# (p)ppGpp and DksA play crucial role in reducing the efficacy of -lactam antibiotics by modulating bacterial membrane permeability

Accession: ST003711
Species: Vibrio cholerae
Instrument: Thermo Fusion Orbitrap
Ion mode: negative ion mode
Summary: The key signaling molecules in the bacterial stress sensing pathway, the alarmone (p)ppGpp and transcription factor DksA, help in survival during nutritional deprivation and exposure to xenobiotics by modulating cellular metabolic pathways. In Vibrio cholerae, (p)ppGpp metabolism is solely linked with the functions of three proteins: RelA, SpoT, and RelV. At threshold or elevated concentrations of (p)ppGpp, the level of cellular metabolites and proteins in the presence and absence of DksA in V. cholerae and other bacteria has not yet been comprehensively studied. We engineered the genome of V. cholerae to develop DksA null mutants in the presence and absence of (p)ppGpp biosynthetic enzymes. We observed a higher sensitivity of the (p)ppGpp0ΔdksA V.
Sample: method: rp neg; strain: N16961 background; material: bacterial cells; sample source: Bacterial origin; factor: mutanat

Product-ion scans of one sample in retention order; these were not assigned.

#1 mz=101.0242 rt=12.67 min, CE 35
# mz  Abundance
65.936  886
70.550  848
75.618  884
79.812  847
82.815  1000

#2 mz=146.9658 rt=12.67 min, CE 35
# mz  Abundance
61.988  1000

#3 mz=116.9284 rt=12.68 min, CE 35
# mz  Abundance
73.029  203
99.925  1000
109.852  49
116.928  796

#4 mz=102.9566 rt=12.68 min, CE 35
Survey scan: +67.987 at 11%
# mz  Abundance
55.393  968
57.302  940
59.036  966
80.948  1000

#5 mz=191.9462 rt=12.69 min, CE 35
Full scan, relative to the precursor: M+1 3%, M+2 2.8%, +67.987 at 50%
# mz  Abundance
61.988  1000
68.007  74
131.854  78
139.139  82
154.979  75
163.950  88

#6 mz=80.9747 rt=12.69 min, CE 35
# mz  Abundance
55.222  911
67.438  1000
68.585  906

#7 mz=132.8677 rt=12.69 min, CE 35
# mz  Abundance
81.916  210
100.933  235
113.123  258
132.867  1000

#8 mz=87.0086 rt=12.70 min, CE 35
# mz  Abundance
58.659  730
71.557  1000

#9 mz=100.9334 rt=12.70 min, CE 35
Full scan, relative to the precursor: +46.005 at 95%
# mz  Abundance
50.195  861
53.117  853
54.561  907
55.141  905
59.231  995
73.956  883
84.094  869
91.837  884
96.227  1000
96.401  920

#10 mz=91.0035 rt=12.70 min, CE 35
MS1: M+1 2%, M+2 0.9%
# mz  Abundance
65.609  1000
67.181  971
68.082  910

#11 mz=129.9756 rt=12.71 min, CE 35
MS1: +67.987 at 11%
# mz  Abundance
61.988  1000

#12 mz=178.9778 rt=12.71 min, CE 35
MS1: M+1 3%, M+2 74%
# mz  Abundance
53.980  55
90.998  825
134.988  1000
151.022  66
178.977  108

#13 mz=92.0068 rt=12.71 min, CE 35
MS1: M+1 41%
# mz  Abundance
50.748  871
52.933  749
58.602  829
72.300  771
73.197  1000

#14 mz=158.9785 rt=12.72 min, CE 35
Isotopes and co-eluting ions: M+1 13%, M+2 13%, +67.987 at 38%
# mz  Abundance
52.016  89
68.995  118
86.993  174
93.995  121
102.988  1000
130.983  738

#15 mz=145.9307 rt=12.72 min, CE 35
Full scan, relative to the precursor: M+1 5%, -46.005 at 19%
# mz  Abundance
51.707  255
53.054  241
61.988  1000
72.520  221
72.730  213
73.991  203
83.535  229
84.823  184
92.766  231
124.534  208

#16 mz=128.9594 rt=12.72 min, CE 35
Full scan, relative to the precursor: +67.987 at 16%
# mz  Abundance
57.724  918
65.701  838
66.946  817
70.535  869
77.769  768
121.421  1000

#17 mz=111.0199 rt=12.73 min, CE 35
# mz  Abundance
64.987  552
78.959  1000
108.118  666
111.019  762

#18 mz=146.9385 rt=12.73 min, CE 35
# mz  Abundance
61.988  1000

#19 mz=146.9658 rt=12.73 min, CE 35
# mz  Abundance
61.988  1000

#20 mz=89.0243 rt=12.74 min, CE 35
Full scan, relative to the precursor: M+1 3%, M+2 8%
# mz  Abundance
54.851  145
57.234  142
57.923  135
79.339  156
86.841  174
87.488  133
89.024  1000

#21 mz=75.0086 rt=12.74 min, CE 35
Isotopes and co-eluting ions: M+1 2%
# mz  Abundance
55.797  164
57.331  180
61.995  238
66.106  168
75.008  1000

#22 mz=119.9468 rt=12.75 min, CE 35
# mz  Abundance
57.780  72
61.988  1000
63.137  80
73.259  80
99.664  78
108.482  75

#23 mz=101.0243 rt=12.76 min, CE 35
# mz  Abundance
51.988  987
55.771  975
56.750  804
85.317  1000
96.238  896

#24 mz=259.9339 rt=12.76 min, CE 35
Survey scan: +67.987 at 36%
# mz  Abundance
50.972  158
61.988  1000
104.124  164
111.879  144
149.991  198
149.998  219
150.005  180
150.011  239
150.018  203
183.104  149
191.946  507
246.014  158

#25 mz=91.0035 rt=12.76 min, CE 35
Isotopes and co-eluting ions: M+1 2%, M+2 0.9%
# mz  Abundance
54.646  685
54.649  689
56.140  627
60.222  689
61.971  676
70.305  1000
75.783  819
83.816  569
86.779  606

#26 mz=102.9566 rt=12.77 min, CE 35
# mz  Abundance
50.257  724
51.966  1000
54.428  743
54.587  794
54.668  749
65.963  941
98.328  748

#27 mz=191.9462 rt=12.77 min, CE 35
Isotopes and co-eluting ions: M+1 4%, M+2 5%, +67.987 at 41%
# mz  Abundance
52.748  84
61.988  1000
62.830  78
62.949  98
72.634  84
109.513  86
139.170  90
168.326  94
171.577  83
173.554  284
177.530  86

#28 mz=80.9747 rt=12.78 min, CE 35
# mz  Abundance
60.215  907
64.573  949
66.693  1000
67.549  917

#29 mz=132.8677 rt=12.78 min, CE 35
# mz  Abundance
57.702  275
68.533  249
69.862  263
100.241  271
118.253  234
121.774  233
123.250  314
132.867  1000

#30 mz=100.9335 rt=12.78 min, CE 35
# mz  Abundance
51.999  927
54.706  844
60.072  810
65.710  966
71.811  1000

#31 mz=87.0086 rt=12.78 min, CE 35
# mz  Abundance
51.732  945
53.482  1000
57.597  971

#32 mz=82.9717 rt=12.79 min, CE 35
# mz  Abundance
63.618  1000

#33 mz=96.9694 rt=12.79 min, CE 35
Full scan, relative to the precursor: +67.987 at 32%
# mz  Abundance
57.768  71
75.803  73
75.806  70
78.959  1000
79.957  464
89.830  74
91.378  73

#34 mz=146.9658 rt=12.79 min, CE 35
# mz  Abundance
61.988  1000

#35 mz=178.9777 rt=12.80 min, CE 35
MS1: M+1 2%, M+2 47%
# mz  Abundance
52.006  50
90.998  997
94.992  83
109.043  57
134.988  1000
178.977  94

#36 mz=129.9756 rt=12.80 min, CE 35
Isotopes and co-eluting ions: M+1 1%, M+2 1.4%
# mz  Abundance
61.988  1000

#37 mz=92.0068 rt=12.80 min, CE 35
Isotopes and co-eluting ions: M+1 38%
# mz  Abundance
60.018  984
61.314  961
67.326  1000
67.749  974
82.712  989

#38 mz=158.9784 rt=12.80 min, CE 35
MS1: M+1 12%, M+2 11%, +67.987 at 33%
# mz  Abundance
53.047  82
67.096  109
68.995  103
102.988  1000
130.983  811

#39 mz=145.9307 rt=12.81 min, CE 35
# mz  Abundance
55.985  182
61.988  1000
104.032  171
121.990  188
138.107  180
142.062  221

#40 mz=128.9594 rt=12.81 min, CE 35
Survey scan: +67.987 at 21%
# mz  Abundance
50.936  977
53.108  862
54.735  1000
64.105  929
79.386  992
83.783  966
93.684  997
96.078  918

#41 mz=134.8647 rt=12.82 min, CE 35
# mz  Abundance
89.024  900
134.865  1000

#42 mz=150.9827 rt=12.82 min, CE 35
# mz  Abundance
70.984  531
84.047  582
96.920  607
106.993  1000
146.109  750

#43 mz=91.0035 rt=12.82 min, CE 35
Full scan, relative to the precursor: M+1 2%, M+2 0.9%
# mz  Abundance
54.341  953
55.742  832
56.991  887
62.166  919
62.203  1000
78.346  817
81.225  953

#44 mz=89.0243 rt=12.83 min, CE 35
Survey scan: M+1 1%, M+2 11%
# mz  Abundance
63.897  179
89.024  1000

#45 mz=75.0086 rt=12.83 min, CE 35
# mz  Abundance
59.043  192
61.624  191
67.696  192
75.009  1000

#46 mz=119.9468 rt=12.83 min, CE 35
# mz  Abundance
52.731  79
55.247  75
56.574  71
61.295  72
61.873  74
61.988  1000
63.819  74
64.210  68
65.840  72
72.209  77
73.782  66
84.823  78
100.833  94
103.007  80

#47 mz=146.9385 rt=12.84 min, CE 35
# mz  Abundance
61.988  1000

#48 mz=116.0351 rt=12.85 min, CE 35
# mz  Abundance
71.882  363
78.871  411
99.925  1000

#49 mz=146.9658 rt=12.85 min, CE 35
# mz  Abundance
61.988  1000

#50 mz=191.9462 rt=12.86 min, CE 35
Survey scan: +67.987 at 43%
# mz  Abundance
61.988  1000
109.876  75
166.917  91
188.228  85

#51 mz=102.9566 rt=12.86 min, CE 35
# mz  Abundance
54.681  743
58.337  988
59.796  847
59.962  986
67.573  887
70.723  831
81.438  932
83.708  936
83.711  1000

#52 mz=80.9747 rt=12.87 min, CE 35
# mz  Abundance
51.496  1000
52.344  854
60.194  861
62.193  886
65.825  836
67.183  744
69.969  729
77.377  734

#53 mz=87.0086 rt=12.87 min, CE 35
# mz  Abundance
51.366  702
55.302  917
56.852  699
64.185  785
65.826  1000
72.269  720
72.808  800

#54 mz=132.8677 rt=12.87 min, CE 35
# mz  Abundance
50.458  247
50.876  230
57.160  250
61.942  282
93.043  234
97.837  238
98.284  315
105.227  243
130.569  291
132.867  1000

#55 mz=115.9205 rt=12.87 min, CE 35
# mz  Abundance
74.044  425
78.028  413
99.925  1000
115.920  901

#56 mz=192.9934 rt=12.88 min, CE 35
# mz  Abundance
61.024  328
61.988  287
75.029  192
102.933  1000
105.013  696
130.939  242
149.003  531
154.073  220
163.072  249

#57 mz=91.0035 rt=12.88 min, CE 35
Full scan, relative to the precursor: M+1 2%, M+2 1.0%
# mz  Abundance
78.243  1000
86.745  954

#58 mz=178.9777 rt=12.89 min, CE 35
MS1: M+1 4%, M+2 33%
# mz  Abundance
90.998  970
94.992  50
121.136  36
134.988  1000
151.925  31
178.977  89

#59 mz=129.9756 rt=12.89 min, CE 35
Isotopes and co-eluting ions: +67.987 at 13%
# mz  Abundance
61.988  1000

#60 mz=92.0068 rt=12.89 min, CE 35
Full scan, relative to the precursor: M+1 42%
# mz  Abundance
52.304  1000
55.348  976
57.256  797
59.841  790
59.934  940
60.329  966
65.433  888

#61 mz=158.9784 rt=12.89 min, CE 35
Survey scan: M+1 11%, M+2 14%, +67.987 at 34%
# mz  Abundance
68.995  157
86.993  115
97.103  82
102.988  1000
130.983  673
137.966  77

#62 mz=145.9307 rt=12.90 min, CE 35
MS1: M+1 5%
# mz  Abundance
50.172  204
50.970  234
57.579  203
61.988  1000
63.689  204
71.718  173
75.087  231
81.796  190
84.734  197
88.498  210

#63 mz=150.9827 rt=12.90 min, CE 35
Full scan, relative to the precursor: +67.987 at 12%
# mz  Abundance
63.003  964
76.924  461
106.992  1000
138.826  523

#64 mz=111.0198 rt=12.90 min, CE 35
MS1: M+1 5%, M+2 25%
# mz  Abundance
75.018  604
78.959  909
107.876  840
111.020  1000

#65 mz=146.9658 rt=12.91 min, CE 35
# mz  Abundance
61.988  1000

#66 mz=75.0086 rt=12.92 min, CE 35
# mz  Abundance
51.481  154
52.545  164
57.262  151
57.989  205
75.008  1000

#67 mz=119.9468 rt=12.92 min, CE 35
# mz  Abundance
52.985  83
53.610  94
60.182  85
61.421  84
61.988  1000
65.548  77
83.652  82
83.658  95
88.907  83

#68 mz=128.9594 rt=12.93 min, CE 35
# mz  Abundance
51.106  1000
55.637  722
56.527  767
58.534  695
60.863  714
64.508  715
69.483  706
70.218  879
81.694  775
91.423  713
110.173  968
110.908  771

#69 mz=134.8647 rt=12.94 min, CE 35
# mz  Abundance
51.047  279
89.024  1000
134.865  737

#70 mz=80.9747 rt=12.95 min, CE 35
# mz  Abundance
51.544  921
63.965  1000
72.057  876
74.520  917

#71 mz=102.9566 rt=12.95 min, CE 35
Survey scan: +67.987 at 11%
# mz  Abundance
62.269  1000
66.729  917
66.845  993
96.875  918

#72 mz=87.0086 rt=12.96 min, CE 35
# mz  Abundance
55.519  960
58.788  851
60.191  995
65.673  805
79.620  1000

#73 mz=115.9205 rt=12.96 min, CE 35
# mz  Abundance
52.132  376
53.095  381
54.193  402
55.248  339
56.169  311
56.745  328
56.918  358
61.357  376
61.514  358
67.291  365
99.925  1000

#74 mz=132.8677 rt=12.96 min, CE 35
# mz  Abundance
78.014  236
82.920  237
85.976  254
96.927  229
115.921  276
132.867  1000

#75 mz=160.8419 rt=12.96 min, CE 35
# mz  Abundance
72.184  453
75.470  440
75.657  502
85.355  448
86.455  475
97.146  473
104.986  845
121.961  498
160.842  1000

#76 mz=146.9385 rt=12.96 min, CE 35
# mz  Abundance
61.988  1000

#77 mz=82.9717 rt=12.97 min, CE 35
# mz  Abundance
54.953  1000
61.978  944
65.130  917
69.177  948

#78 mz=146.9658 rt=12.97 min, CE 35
# mz  Abundance
61.988  1000

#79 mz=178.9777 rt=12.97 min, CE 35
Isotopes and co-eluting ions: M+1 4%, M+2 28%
# mz  Abundance
90.998  900
94.993  87
102.994  33
123.103  32
134.988  1000
178.977  75

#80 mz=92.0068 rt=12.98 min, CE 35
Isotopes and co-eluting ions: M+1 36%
# mz  Abundance
52.998  1000
72.170  948
75.134  941
78.370  988
88.923  837

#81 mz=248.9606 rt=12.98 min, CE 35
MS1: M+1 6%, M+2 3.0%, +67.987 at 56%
# mz  Abundance
62.080  68
71.972  79
92.920  78
112.985  1000
117.063  69
175.131  76
182.165  74

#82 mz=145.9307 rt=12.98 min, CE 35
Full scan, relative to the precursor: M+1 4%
# mz  Abundance
55.511  203
61.988  1000
68.456  234
71.604  242

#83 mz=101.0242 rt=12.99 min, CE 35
# mz  Abundance
50.402  678
55.315  939
55.316  766
59.901  752
62.173  785
70.490  1000
72.308  891
82.930  871
92.340  709

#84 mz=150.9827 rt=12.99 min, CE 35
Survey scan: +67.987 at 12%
# mz  Abundance
51.077  505
60.067  646
63.003  1000
76.976  583
80.927  506
106.993  842

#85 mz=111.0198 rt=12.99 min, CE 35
# mz  Abundance
62.096  672
63.092  713
74.795  627
78.958  1000

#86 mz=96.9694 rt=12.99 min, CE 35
# mz  Abundance
78.959  1000
79.957  697
93.050  79

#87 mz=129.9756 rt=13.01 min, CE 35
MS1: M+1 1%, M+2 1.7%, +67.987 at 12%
# mz  Abundance
61.988  1000

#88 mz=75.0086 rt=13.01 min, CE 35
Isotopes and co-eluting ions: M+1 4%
# mz  Abundance
52.278  168
52.717  152
75.008  1000

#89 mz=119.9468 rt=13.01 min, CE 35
# mz  Abundance
51.892  103
61.988  1000
67.567  80
76.042  86
88.733  88
100.572  76
100.653  76
108.264  74

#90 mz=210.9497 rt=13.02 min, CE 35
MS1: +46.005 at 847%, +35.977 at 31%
# mz  Abundance
51.030  666
91.962  864
114.967  568
150.000  1000
150.012  896

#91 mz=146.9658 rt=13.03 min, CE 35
# mz  Abundance
61.988  1000
